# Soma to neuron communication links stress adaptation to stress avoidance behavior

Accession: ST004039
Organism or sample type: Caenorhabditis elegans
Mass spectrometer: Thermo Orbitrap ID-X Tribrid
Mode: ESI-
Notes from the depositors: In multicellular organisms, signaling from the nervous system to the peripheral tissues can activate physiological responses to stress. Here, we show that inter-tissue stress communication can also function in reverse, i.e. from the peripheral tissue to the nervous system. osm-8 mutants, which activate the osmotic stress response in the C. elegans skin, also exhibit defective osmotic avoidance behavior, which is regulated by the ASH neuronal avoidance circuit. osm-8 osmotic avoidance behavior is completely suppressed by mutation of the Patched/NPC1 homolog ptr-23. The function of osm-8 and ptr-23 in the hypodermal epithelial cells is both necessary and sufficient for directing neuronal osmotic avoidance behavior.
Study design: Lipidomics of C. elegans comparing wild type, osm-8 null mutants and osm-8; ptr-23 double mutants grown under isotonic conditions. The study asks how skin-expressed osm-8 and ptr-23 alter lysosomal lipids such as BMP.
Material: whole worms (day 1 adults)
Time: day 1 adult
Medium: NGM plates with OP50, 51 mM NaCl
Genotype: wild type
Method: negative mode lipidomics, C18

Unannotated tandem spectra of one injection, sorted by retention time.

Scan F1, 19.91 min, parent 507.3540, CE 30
59.014 999
319.041 363
61.989 306

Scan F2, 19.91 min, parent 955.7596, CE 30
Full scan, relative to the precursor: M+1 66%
763.312 999
150.628 967
155.751 965
520.216 877
440.043 791

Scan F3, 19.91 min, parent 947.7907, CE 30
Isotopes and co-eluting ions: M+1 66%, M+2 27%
148.948 999
431.538 889

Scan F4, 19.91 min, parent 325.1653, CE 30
281.214 999
325.168 900
68.087 482
175.837 459
189.848 431

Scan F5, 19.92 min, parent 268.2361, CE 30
268.238 999
167.412 351
71.942 339

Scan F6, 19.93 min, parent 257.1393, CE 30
257.141 999
57.035 391
87.009 355
153.094 329
226.188 316
172.896 307

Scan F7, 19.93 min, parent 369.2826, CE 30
369.283 999
59.014 164
341.361 103
99.009 102

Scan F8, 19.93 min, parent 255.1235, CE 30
255.123 999
173.046 890

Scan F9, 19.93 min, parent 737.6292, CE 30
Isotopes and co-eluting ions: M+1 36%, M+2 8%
678.677 999
434.436 180
679.679 143
411.385 104
646.653 95
454.426 71
630.654 66
466.424 60
365.379 44
391.393 40
450.432 39
409.407 32
286.277 31

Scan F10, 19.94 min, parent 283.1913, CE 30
283.264 999
283.199 9

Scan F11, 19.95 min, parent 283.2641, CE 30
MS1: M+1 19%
283.264 999
283.198 9
283.346 7

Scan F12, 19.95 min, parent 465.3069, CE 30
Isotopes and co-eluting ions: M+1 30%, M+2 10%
59.014 999
405.283 394
109.943 70
97.065 55
